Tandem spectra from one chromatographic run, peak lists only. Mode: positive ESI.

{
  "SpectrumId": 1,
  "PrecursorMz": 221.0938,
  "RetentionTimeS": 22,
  "peak_list": [[219.133, 1000], [221.097, 701], [203.079, 358], [211.103, 326], [103.054, 310], [166.120, 310], [201.005, 310], [176.119, 305], [192.005, 305], [173.134, 300], [147.085, 289], [202.138, 283], [121.083, 278], [130.065, 273], [132.102, 273], [167.099, 262], [94.068, 251], [111.091, 246], [95.940, 241], [158.115, 241], [201.126, 241], [160.068, 235]]
}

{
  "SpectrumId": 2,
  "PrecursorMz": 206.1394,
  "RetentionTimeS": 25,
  "peak_list": [[206.141, 1000], [166.089, 373], [156.038, 335], [102.880, 323], [118.084, 317], [131.046, 311], [132.962, 304], [186.073, 298], [171.970, 286], [187.093, 248], [144.998, 242], [171.123, 242], [158.118, 224], [183.021, 149], [104.046, 75]]
}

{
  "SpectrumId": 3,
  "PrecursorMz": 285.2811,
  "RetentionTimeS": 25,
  "peak_list": [[283.142, 1000], [285.279, 624], [253.145, 432], [211.106, 424], [211.147, 424], [257.259, 408], [265.210, 408], [265.301, 408], [97.943, 392], [167.092, 392], [213.156, 392], [221.215, 392], [266.070, 384], [122.985, 376], [207.063, 376], [258.112, 376], [249.183, 368], [188.068, 352], [241.960, 352], [254.013, 352], [283.266, 352], [225.212, 336]]
}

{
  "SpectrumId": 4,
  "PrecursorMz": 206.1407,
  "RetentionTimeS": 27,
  "peak_list": [[206.139, 1000], [166.087, 542], [103.053, 424], [171.063, 424], [80.987, 375], [162.013, 368], [132.100, 347], [173.079, 340], [188.139, 340], [112.987, 326], [153.012, 312], [119.049, 306], [160.976, 306], [204.139, 306], [177.037, 299], [186.948, 292], [187.103, 285], [171.037, 257], [131.043, 243], [144.993, 236], [191.116, 236], [145.924, 194]]
}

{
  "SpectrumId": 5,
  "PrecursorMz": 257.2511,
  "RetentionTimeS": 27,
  "peak_list": [[242.151, 1000], [195.087, 491], [229.214, 430], [181.975, 421], [215.198, 421], [243.133, 395], [213.147, 386], [120.080, 351], [197.126, 333], [167.119, 324], [242.096, 324], [255.048, 324], [152.038, 298], [171.115, 281], [248.232, 281], [242.276, 132], [238.127, 96]]
}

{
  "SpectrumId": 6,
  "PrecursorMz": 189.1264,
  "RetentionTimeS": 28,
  "peak_list": [[143.117, 1000], [132.100, 680], [171.110, 616], [105.951, 432], [124.025, 432], [153.101, 400], [99.043, 384], [133.109, 368], [128.983, 328], [111.141, 320], [147.107, 312], [93.055, 272], [121.965, 224]]
}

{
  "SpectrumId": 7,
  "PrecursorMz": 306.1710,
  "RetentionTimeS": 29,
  "peak_list": [[147.073, 1000], [219.130, 672], [132.099, 613], [247.126, 471], [187.103, 454], [176.912, 437], [181.103, 437], [271.155, 437], [270.166, 428], [217.000, 420], [142.068, 412], [229.120, 403], [237.921, 370], [270.140, 361], [138.068, 344], [148.077, 344], [243.110, 344], [245.122, 344], [184.002, 328], [187.136, 328], [237.964, 319], [160.130, 302]]
}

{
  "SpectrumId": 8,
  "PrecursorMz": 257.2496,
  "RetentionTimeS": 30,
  "peak_list": [[242.148, 1000], [257.247, 752], [148.091, 522], [219.186, 496], [255.124, 496], [219.210, 425], [171.079, 416], [239.148, 416], [123.115, 407], [225.122, 407], [220.218, 398], [183.107, 389], [242.105, 389], [243.134, 389], [181.165, 381], [196.075, 381], [135.118, 336], [166.084, 336], [139.103, 327], [197.124, 301], [236.986, 283], [235.130, 257]]
}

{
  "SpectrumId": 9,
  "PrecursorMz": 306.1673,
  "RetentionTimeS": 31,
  "peak_list": [[175.068, 1000], [160.133, 879], [219.134, 515], [306.163, 515], [147.080, 505], [153.154, 505], [229.113, 505], [285.171, 505], [263.117, 495], [232.810, 485], [271.142, 475], [287.147, 475], [288.151, 465], [141.063, 444], [247.132, 444], [258.137, 444], [103.052, 394], [130.995, 374], [207.046, 374], [216.988, 364], [270.133, 364], [195.079, 354]]
}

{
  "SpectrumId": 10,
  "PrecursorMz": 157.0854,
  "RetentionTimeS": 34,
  "peak_list": [[110.070, 1000], [115.048, 1000], [130.124, 978], [109.030, 955], [112.028, 955], [141.087, 955], [155.121, 819], [138.021, 796], [146.825, 477]]
}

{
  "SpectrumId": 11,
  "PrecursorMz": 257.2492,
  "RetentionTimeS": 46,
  "peak_list": [[257.247, 1000], [241.151, 467], [205.996, 451], [153.044, 443], [187.932, 434], [196.070, 418], [195.123, 410], [145.130, 394], [238.124, 394], [111.114, 385], [239.152, 385], [163.150, 369], [213.115, 369], [215.202, 369], [229.238, 369], [131.027, 361], [201.183, 361], [240.149, 361], [219.201, 353], [237.216, 353], [166.097, 336], [111.082, 328]]
}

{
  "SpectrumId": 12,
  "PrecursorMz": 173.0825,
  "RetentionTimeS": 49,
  "peak_list": [[171.115, 1000], [155.030, 797], [152.980, 762], [150.028, 678], [158.120, 644], [101.057, 576]]
}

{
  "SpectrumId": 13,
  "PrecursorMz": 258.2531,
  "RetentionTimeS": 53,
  "peak_list": [[256.265, 1000], [132.102, 766], [160.872, 460], [232.024, 436], [157.091, 419], [103.068, 363], [244.116, 363], [127.075, 347], [225.149, 331], [135.114, 323], [229.210, 323], [221.032, 314], [125.093, 306], [152.181, 306], [139.108, 298], [241.035, 258], [234.023, 210], [239.083, 161], [209.119, 121], [213.903, 40]]
}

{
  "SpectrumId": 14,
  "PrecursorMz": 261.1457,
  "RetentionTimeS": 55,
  "peak_list": [[261.142, 1000], [142.946, 539], [243.236, 530], [220.074, 487], [132.077, 478], [170.117, 452], [132.107, 443], [110.011, 409], [142.067, 409], [223.059, 409], [244.117, 391], [167.080, 383], [245.087, 383], [259.113, 356], [259.145, 339], [140.898, 330], [198.114, 322], [199.110, 322], [227.127, 313], [221.035, 296], [232.073, 270], [244.073, 244]]
}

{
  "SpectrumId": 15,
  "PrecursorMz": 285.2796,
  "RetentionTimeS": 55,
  "peak_list": [[285.279, 1000], [279.117, 472], [225.122, 448], [218.047, 424], [243.227, 416], [163.013, 408], [151.066, 384], [251.194, 384], [257.000, 384], [219.207, 376], [194.002, 360], [279.007, 360], [283.165, 360], [249.173, 352], [249.224, 352], [226.060, 344], [159.138, 336], [215.916, 336], [271.253, 320], [125.093, 312], [226.959, 312], [253.081, 304]]
}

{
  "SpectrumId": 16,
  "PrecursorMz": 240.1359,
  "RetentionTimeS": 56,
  "peak_list": [[181.071, 1000], [205.191, 1000], [238.127, 1000], [137.022, 891], [221.135, 855], [223.117, 855], [163.160, 800], [206.116, 782], [223.209, 764], [158.922, 745], [198.931, 727], [139.108, 709], [211.054, 673], [204.047, 655], [183.096, 545], [209.231, 527], [208.072, 400]]
}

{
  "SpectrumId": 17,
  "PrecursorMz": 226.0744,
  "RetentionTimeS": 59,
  "peak_list": [[205.987, 1000], [191.174, 881], [175.119, 683], [209.182, 465], [131.070, 456], [149.095, 436], [116.071, 426], [199.068, 426], [168.093, 416], [188.139, 406], [154.985, 386], [185.986, 386], [209.153, 386], [97.974, 376], [145.951, 376], [165.162, 376], [183.109, 376], [207.206, 376], [123.113, 366], [224.090, 356], [181.052, 346], [208.049, 346]]
}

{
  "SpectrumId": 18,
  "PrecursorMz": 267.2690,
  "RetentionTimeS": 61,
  "peak_list": [[205.092, 1000], [107.883, 600], [145.084, 579], [223.063, 568], [235.035, 547], [177.002, 526], [219.010, 516], [121.096, 484], [131.048, 484], [146.064, 474], [174.995, 474], [232.947, 463], [239.884, 453], [132.002, 442], [229.967, 432], [265.203, 411], [247.170, 347], [191.986, 305], [249.111, 211]]
}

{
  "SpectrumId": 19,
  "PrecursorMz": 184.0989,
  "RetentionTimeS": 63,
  "peak_list": [[140.952, 1000], [124.078, 803], [161.962, 803], [167.104, 803], [165.055, 788], [141.049, 742], [100.993, 712], [132.132, 682], [155.035, 682], [91.050, 651], [141.958, 651], [100.955, 576], [127.073, 546], [159.962, 546], [143.998, 485], [106.056, 470], [138.091, 424], [142.961, 409], [165.088, 258], [97.962, 242], [179.007, 242]]
}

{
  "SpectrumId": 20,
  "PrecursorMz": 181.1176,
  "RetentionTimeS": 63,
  "peak_list": [[161.001, 1000], [171.087, 981], [120.052, 846], [171.035, 846], [141.957, 789], [93.063, 711], [113.962, 711], [134.993, 711], [137.076, 711], [137.984, 673], [124.051, 615]]
}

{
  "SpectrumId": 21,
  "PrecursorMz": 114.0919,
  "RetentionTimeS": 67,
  "peak_list": [[114.091, 1000], [96.049, 219]]
}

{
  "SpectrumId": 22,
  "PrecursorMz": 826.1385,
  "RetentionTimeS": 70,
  "peak_list": [[738.027, 1000], [434.869, 945], [664.479, 855], [608.572, 800], [624.861, 782], [617.006, 764], [227.073, 709], [206.096, 691], [516.204, 691], [556.951, 691], [621.111, 691], [407.358, 636], [632.621, 636], [539.999, 618], [795.053, 618], [579.944, 564], [740.338, 564], [711.108, 509], [773.933, 509], [765.319, 473], [329.824, 436], [569.234, 400]]
}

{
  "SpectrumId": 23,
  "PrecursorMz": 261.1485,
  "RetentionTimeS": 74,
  "peak_list": [[244.117, 1000], [132.100, 934], [198.111, 522], [143.998, 235], [133.104, 213], [225.122, 210], [199.130, 202], [245.084, 202], [132.955, 199], [143.111, 184], [216.021, 180], [110.986, 169], [130.049, 169], [151.002, 169], [195.952, 165], [219.021, 165], [215.127, 162], [221.082, 162], [243.038, 162], [127.898, 158], [148.060, 158], [110.929, 154]]
}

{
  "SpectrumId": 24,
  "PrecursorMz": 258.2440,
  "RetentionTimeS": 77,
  "peak_list": [[215.139, 1000], [204.118, 935], [221.084, 902], [239.123, 902], [132.106, 885], [244.124, 853], [243.231, 820], [195.140, 803], [179.988, 738], [196.153, 738], [201.180, 738], [120.012, 721], [187.921, 721], [89.977, 705], [95.080, 672], [225.140, 606], [184.999, 541], [243.138, 508], [198.108, 426], [256.257, 279], [132.077, 213]]
}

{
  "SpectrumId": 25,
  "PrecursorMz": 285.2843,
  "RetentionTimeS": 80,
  "peak_list": [[243.229, 1000], [257.244, 642], [283.127, 520], [210.038, 488], [266.251, 447], [256.085, 439], [242.077, 431], [192.974, 423], [177.092, 406], [265.259, 390], [162.921, 374], [219.174, 374], [238.238, 366], [259.992, 366], [193.996, 358], [239.058, 358], [167.974, 350], [219.216, 350], [225.107, 350], [258.963, 350], [147.078, 341], [275.260, 325]]
}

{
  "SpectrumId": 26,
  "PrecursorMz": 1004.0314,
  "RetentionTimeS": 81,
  "peak_list": [[943.991, 1000], [944.057, 669], [564.746, 385], [863.363, 338], [889.345, 338], [904.305, 338], [613.737, 323], [776.148, 315], [788.305, 315], [924.374, 308], [690.540, 300], [945.996, 300], [640.923, 292], [622.932, 261], [944.995, 254], [829.899, 246], [641.976, 238], [762.843, 238], [978.850, 238], [317.121, 215], [837.007, 215], [945.839, 200]]
}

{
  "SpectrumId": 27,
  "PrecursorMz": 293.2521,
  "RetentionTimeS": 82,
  "peak_list": [[160.130, 1000], [220.869, 169], [233.029, 153], [230.275, 149], [212.978, 146], [158.128, 143], [98.057, 140], [247.204, 140], [165.052, 136], [127.080, 133], [182.082, 130], [257.140, 127], [277.111, 127], [163.814, 123], [277.039, 123], [136.083, 120], [273.217, 117], [274.231, 114], [231.101, 101], [283.011, 78], [185.992, 49]]
}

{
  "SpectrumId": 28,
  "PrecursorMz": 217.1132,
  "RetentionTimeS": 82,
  "peak_list": [[128.987, 1000], [217.110, 970], [172.059, 510], [156.994, 490], [113.061, 460], [110.979, 360], [196.017, 320], [176.029, 210], [107.085, 200]]
}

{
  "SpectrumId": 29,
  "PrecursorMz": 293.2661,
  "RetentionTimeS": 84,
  "peak_list": [[160.134, 1000], [239.906, 481], [257.150, 457], [123.044, 411], [261.058, 395], [120.012, 380], [167.145, 380], [273.219, 341], [139.052, 333], [291.025, 333], [129.102, 310], [142.121, 310], [277.117, 310], [161.128, 302], [183.107, 287], [263.088, 279], [265.985, 264], [245.072, 256], [249.092, 209], [291.222, 178], [166.924, 171], [180.055, 171]]
}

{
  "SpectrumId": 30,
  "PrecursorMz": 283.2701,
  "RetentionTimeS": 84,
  "peak_list": [[281.126, 1000], [193.060, 686], [263.020, 686], [219.213, 652], [247.239, 607], [159.078, 584], [240.088, 573], [230.131, 562], [265.100, 562], [223.086, 551], [220.204, 540], [220.878, 540], [223.197, 540], [130.998, 528], [265.142, 528], [155.099, 517], [265.250, 517], [218.206, 506], [226.228, 506], [116.073, 461], [120.906, 461], [184.037, 461]]
}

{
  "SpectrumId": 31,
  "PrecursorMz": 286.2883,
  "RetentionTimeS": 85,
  "peak_list": [[249.994, 1000], [242.939, 898], [250.964, 847], [159.136, 796], [235.209, 796], [271.201, 779], [243.237, 746], [266.271, 729], [270.042, 661], [155.097, 627], [229.138, 593], [229.211, 593], [174.990, 542], [284.295, 542], [166.097, 508], [229.177, 508], [283.343, 458], [269.133, 390], [253.056, 305], [225.110, 254]]
}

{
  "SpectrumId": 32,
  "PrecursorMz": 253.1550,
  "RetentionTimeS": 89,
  "peak_list": [[251.090, 1000], [237.222, 833], [222.983, 573], [196.136, 531], [193.081, 521], [219.033, 521], [207.046, 510], [219.206, 510], [148.123, 500], [199.169, 490], [213.999, 479], [239.043, 469], [191.025, 458], [239.163, 458], [163.112, 438], [178.999, 427], [236.208, 417], [195.120, 406], [193.193, 365], [181.157, 344], [251.163, 344], [251.235, 333]]
}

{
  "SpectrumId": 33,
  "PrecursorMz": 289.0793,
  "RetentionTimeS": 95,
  "peak_list": [[147.042, 1000], [246.057, 874], [139.038, 784], [273.194, 478], [229.093, 441], [133.104, 423], [140.039, 423], [149.066, 423], [115.056, 414], [228.972, 406], [156.082, 369], [111.046, 360], [219.174, 315], [209.153, 297], [114.093, 288], [273.078, 288], [105.096, 270], [205.103, 270], [207.066, 270], [166.980, 234], [259.732, 135], [123.038, 126]]
}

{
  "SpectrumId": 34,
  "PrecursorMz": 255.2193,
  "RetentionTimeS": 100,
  "peak_list": [[163.074, 1000], [219.216, 862], [177.164, 845], [153.125, 828], [223.132, 828], [236.965, 811], [253.103, 811], [195.098, 793], [239.157, 776], [237.222, 724], [129.089, 689], [161.118, 689], [100.002, 655], [220.201, 655], [171.134, 638], [195.168, 638], [197.197, 604], [228.973, 604], [124.893, 586], [202.130, 586], [191.006, 535], [253.138, 466]]
}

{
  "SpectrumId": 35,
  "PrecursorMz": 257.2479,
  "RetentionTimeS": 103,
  "peak_list": [[257.245, 1000], [182.120, 702], [225.200, 660], [237.222, 532], [255.223, 532], [211.037, 521], [197.080, 489], [239.145, 489], [237.185, 479], [99.896, 468], [219.207, 468], [255.123, 447], [187.147, 436], [115.074, 415], [96.086, 404], [195.173, 394], [227.184, 351], [220.124, 330], [149.130, 309], [156.881, 287], [191.129, 106]]
}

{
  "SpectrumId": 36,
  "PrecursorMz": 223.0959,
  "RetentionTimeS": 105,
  "peak_list": [[223.093, 1000], [175.019, 381], [111.980, 363], [149.965, 354], [189.025, 336], [178.068, 319], [165.049, 230], [160.815, 106], [187.935, 106], [165.026, 71], [168.982, 44]]
}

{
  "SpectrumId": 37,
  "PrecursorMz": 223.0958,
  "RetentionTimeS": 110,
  "peak_list": [[223.096, 1000], [141.956, 213], [189.141, 137], [103.018, 117], [221.077, 117], [168.109, 113], [207.106, 108], [182.079, 106], [185.040, 104], [214.092, 98], [182.949, 95], [204.067, 95], [206.025, 95], [117.089, 93], [159.975, 91], [187.147, 89], [196.145, 89], [205.123, 87], [162.079, 85], [182.969, 85], [166.960, 82], [180.977, 80]]
}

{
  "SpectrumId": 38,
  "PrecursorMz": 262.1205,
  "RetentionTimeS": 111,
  "peak_list": [[140.044, 1000], [174.995, 984], [210.064, 903], [147.025, 807], [252.037, 791], [121.101, 758], [188.068, 758], [262.121, 742], [211.147, 709], [128.069, 693], [128.985, 677], [109.111, 645], [216.115, 645], [219.145, 629], [189.132, 597], [244.110, 597], [143.108, 564], [149.037, 548], [206.105, 452], [219.051, 452], [235.118, 452], [146.059, 436]]
}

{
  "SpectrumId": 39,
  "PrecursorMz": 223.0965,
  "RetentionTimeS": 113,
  "peak_list": [[223.094, 1000], [95.024, 204], [180.060, 194], [145.084, 191], [182.983, 184], [112.030, 177], [115.957, 174], [216.994, 174], [113.061, 157], [167.101, 157], [186.117, 151], [103.957, 144], [102.052, 137], [123.038, 137], [169.080, 137], [150.060, 130], [141.963, 127], [175.032, 127], [192.033, 127], [200.126, 124], [128.069, 120], [153.961, 120]]
}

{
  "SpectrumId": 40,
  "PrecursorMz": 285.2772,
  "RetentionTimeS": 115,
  "peak_list": [[285.279, 1000], [283.149, 531], [145.082, 255], [268.262, 247], [283.312, 239], [83.047, 226], [228.094, 218], [112.024, 209], [173.089, 197], [271.125, 193], [144.086, 188], [199.167, 188], [204.044, 184], [244.998, 184], [262.076, 184], [283.259, 184], [177.174, 180], [239.022, 180], [205.083, 176], [223.090, 172], [210.061, 163], [265.252, 163]]
}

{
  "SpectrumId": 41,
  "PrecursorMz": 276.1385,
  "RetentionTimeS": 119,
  "peak_list": [[257.149, 1000], [202.083, 768], [187.081, 760], [159.090, 587], [184.081, 578], [240.124, 504], [205.091, 471], [268.158, 446], [105.943, 422], [111.081, 413], [195.051, 413], [128.103, 405], [228.999, 388], [202.203, 380], [121.063, 364], [198.106, 364], [207.134, 364], [255.149, 364], [206.110, 355], [134.141, 347], [176.087, 347], [209.067, 347]]
}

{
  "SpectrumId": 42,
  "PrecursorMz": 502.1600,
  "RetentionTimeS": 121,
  "peak_list": [[502.155, 1000], [500.027, 957], [193.093, 831], [312.850, 704], [283.151, 676], [419.179, 676], [415.050, 662], [274.165, 634], [303.116, 634], [114.053, 620], [284.145, 620], [369.043, 620], [441.300, 620], [225.104, 591], [229.060, 591], [299.148, 577], [412.144, 577], [394.174, 549], [477.053, 535], [411.102, 493], [494.157, 493], [500.228, 493]]
}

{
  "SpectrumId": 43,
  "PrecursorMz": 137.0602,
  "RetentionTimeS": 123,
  "peak_list": [[109.071, 1000], [82.368, 726], [111.074, 709]]
}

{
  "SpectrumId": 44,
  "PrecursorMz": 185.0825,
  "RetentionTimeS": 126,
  "peak_list": [[155.034, 1000], [183.102, 629], [142.866, 600], [142.034, 572], [107.859, 524], [167.109, 514], [149.098, 476], [113.960, 448], [170.065, 438], [165.099, 419], [107.083, 410], [137.111, 410], [147.076, 400], [156.080, 400], [112.963, 381], [154.062, 381], [110.034, 333], [123.080, 333], [99.039, 324], [112.011, 314], [115.961, 314], [117.070, 305]]
}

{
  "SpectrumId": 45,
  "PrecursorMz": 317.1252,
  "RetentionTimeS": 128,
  "peak_list": [[209.079, 1000], [281.102, 924], [317.125, 392], [197.082, 386], [162.000, 374], [299.116, 354], [246.117, 348], [247.136, 348], [296.154, 342], [263.095, 335], [309.137, 329], [194.061, 323], [227.093, 323], [302.113, 323], [169.852, 316], [193.074, 316], [219.149, 316], [239.068, 316], [199.179, 310], [221.044, 304], [227.183, 304], [258.108, 297]]
}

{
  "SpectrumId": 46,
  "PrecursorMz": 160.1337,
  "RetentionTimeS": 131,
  "peak_list": [[160.130, 1000], [116.962, 369], [97.966, 320], [142.963, 320], [100.935, 279], [145.077, 213]]
}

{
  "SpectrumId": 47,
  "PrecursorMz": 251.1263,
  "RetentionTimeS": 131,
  "peak_list": [[251.126, 1000], [219.057, 487], [189.137, 434], [235.127, 416], [158.957, 407], [217.249, 381], [229.129, 363], [249.155, 354], [176.978, 327], [205.046, 292], [103.058, 283], [144.103, 274], [249.070, 274], [113.052, 265], [119.083, 257], [161.059, 248], [233.026, 239], [183.171, 230], [178.081, 89], [240.997, 44]]
}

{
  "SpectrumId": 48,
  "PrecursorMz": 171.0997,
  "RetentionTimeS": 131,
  "peak_list": [[165.118, 1000], [160.974, 925], [128.064, 879], [141.061, 864], [116.068, 712], [150.970, 712], [169.048, 667], [130.036, 621], [132.000, 591], [130.054, 197]]
}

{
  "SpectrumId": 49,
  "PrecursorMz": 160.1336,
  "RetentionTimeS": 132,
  "peak_list": [[160.134, 1000], [141.962, 437], [97.968, 314], [127.073, 212], [135.962, 212], [143.969, 208], [94.989, 200], [114.127, 196], [96.964, 192], [118.086, 188], [128.949, 180], [96.994, 176], [113.008, 171], [125.093, 167], [143.073, 159], [116.973, 151], [112.028, 135], [110.015, 131], [115.865, 127], [142.162, 122], [138.038, 118]]
}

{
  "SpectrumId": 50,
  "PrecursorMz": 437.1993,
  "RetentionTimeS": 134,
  "peak_list": [[406.198, 1000], [293.111, 872], [412.767, 857], [415.067, 857], [219.083, 843], [168.842, 757], [183.097, 743], [187.095, 743], [335.093, 743], [161.095, 729], [181.049, 700], [261.133, 686], [426.189, 686], [364.094, 671], [431.183, 657], [363.145, 628], [345.194, 614], [137.057, 586], [127.084, 557], [135.014, 557], [343.127, 557], [435.123, 557]]
}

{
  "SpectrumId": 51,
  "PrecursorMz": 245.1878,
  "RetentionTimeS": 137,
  "peak_list": [[245.187, 1000], [197.127, 680], [132.101, 451], [243.135, 396], [211.131, 304], [153.090, 284], [169.117, 198], [195.774, 167], [205.057, 156], [212.119, 149], [179.108, 131], [162.807, 129], [165.026, 129], [87.098, 124], [209.138, 122], [207.114, 118], [125.059, 116], [208.098, 116], [202.112, 113], [229.216, 109], [198.127, 107], [222.225, 107]]
}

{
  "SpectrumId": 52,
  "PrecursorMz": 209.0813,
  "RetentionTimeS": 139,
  "peak_list": [[209.080, 1000], [157.111, 297], [105.066, 261], [88.056, 248], [158.023, 248], [116.077, 225], [149.137, 225], [207.186, 225], [193.085, 216], [200.131, 198], [149.020, 194], [129.102, 189], [151.029, 189], [128.983, 185], [165.075, 185], [169.145, 180], [159.027, 167], [100.073, 162], [165.103, 162], [110.065, 153], [203.093, 63]]
}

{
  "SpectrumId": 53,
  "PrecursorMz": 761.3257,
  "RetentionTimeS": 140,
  "peak_list": [[501.150, 1000], [648.208, 473], [516.659, 420], [677.905, 387], [761.332, 380], [430.245, 360], [603.642, 360], [363.182, 327], [436.534, 327], [281.096, 300], [502.246, 300], [568.166, 300], [759.247, 300], [268.174, 293], [431.708, 293], [585.136, 293], [598.991, 293], [299.048, 287], [479.922, 287], [543.250, 287], [719.699, 287], [384.209, 280]]
}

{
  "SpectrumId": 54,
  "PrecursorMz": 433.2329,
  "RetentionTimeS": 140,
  "peak_list": [[284.126, 1000], [302.137, 566], [165.085, 485], [170.881, 471], [335.177, 463], [327.677, 456], [338.658, 441], [422.454, 404], [191.050, 382], [428.197, 382], [145.059, 375], [231.149, 375], [106.070, 353], [300.182, 353], [159.085, 346], [312.231, 346], [313.125, 346], [137.052, 331], [257.134, 331], [407.840, 331], [195.076, 323], [274.135, 323]]
}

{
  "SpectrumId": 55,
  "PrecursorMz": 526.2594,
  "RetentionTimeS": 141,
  "peak_list": [[195.099, 1000], [253.087, 650], [347.143, 529], [267.126, 443], [524.599, 436], [163.074, 407], [523.733, 400], [524.503, 400], [154.043, 393], [167.034, 386], [399.169, 379], [287.067, 371], [426.201, 371], [361.678, 357], [522.732, 357], [269.114, 350], [479.156, 350], [141.099, 343], [524.130, 343], [444.245, 336], [387.204, 329], [156.070, 322]]
}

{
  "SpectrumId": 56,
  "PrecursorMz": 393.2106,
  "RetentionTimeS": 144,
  "peak_list": [[393.209, 1000], [299.172, 301], [352.166, 297], [283.172, 275], [303.175, 236], [222.169, 231], [164.133, 227], [378.175, 227], [155.077, 223], [325.662, 218], [368.076, 218], [374.168, 218], [345.138, 214], [176.050, 210], [165.052, 205], [195.098, 205], [150.035, 201], [84.024, 197], [254.124, 197], [264.103, 197], [118.086, 192], [120.082, 192]]
}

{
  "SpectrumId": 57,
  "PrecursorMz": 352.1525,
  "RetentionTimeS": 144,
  "peak_list": [[350.177, 1000], [140.044, 699], [319.180, 645], [209.139, 613], [148.060, 602], [208.064, 591], [297.093, 570], [207.117, 559], [289.043, 559], [289.087, 559], [198.984, 505], [310.097, 505], [331.065, 505], [257.262, 495], [320.828, 495], [103.052, 484], [139.073, 484], [265.116, 484], [145.060, 473], [221.052, 473], [239.132, 473], [337.026, 473]]
}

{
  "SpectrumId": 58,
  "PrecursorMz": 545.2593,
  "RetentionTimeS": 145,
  "peak_list": [[543.317, 1000], [491.744, 494], [539.856, 451], [185.081, 360], [540.004, 348], [263.204, 342], [299.165, 317], [424.723, 317], [153.054, 311], [499.685, 305], [243.135, 293], [188.098, 287], [189.014, 287], [199.144, 287], [497.481, 287], [534.744, 287], [535.260, 287], [545.266, 287], [202.067, 274], [227.101, 268], [538.964, 268], [321.135, 262]]
}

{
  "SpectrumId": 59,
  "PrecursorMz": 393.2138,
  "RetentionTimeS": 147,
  "peak_list": [[393.210, 1000], [348.088, 432], [211.145, 417], [213.100, 417], [243.125, 410], [382.842, 410], [347.153, 403], [110.073, 396], [149.029, 374], [385.733, 367], [213.159, 360], [334.110, 360], [182.085, 353], [188.117, 353], [167.034, 345], [275.039, 338], [384.678, 331], [138.066, 324], [221.112, 324], [167.066, 317], [208.107, 317], [209.078, 309]]
}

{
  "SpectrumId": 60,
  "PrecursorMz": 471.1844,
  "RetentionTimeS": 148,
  "peak_list": [[471.188, 1000], [412.201, 392], [329.091, 386], [469.170, 333], [342.161, 327], [465.956, 327], [94.062, 322], [416.657, 316], [373.049, 298], [469.071, 298], [465.273, 292], [291.069, 281], [227.096, 275], [243.088, 275], [137.073, 263], [299.293, 257], [458.447, 257], [218.127, 251], [289.185, 251], [383.652, 246], [219.060, 240], [306.163, 240]]
}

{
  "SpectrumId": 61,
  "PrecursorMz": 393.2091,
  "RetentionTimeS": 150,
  "peak_list": [[393.210, 1000], [149.021, 134], [387.180, 118], [388.172, 109], [209.071, 107], [384.432, 107], [341.194, 104], [201.070, 100], [335.924, 100], [346.667, 100], [391.247, 97], [231.107, 92], [259.117, 92], [104.048, 90], [362.705, 90], [167.034, 88], [139.026, 85], [304.164, 83], [383.695, 83], [111.042, 79], [167.153, 79], [315.076, 79]]
}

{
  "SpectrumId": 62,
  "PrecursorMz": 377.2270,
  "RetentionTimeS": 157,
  "peak_list": [[340.404, 1000], [336.165, 772], [364.830, 772], [169.122, 734], [136.073, 721], [358.199, 721], [120.084, 709], [169.013, 709], [116.075, 684], [285.274, 684], [221.008, 671], [372.404, 671], [314.698, 658], [364.770, 646], [141.099, 633], [339.171, 633], [149.049, 620], [375.286, 620], [196.114, 607], [251.075, 595], [142.054, 557], [235.151, 557]]
}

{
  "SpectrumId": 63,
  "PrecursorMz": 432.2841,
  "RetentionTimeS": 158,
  "peak_list": [[415.254, 1000], [432.281, 456], [417.271, 280], [133.085, 242], [378.381, 220], [110.074, 214], [134.056, 195], [426.703, 195], [386.229, 186], [259.065, 176], [416.223, 176], [360.672, 173], [379.132, 173], [378.431, 170], [213.109, 160], [245.830, 160], [236.046, 157], [300.115, 157], [221.135, 154], [299.176, 154], [351.692, 154], [367.134, 154]]
}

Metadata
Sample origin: Homo sapiens
MS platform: maXis
Study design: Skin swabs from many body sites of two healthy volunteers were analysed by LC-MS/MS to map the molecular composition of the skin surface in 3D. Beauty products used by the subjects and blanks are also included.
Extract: ethanol-water (1:1)
Method: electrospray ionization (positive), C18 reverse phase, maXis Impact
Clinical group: healthy
Material: skin swab
Title: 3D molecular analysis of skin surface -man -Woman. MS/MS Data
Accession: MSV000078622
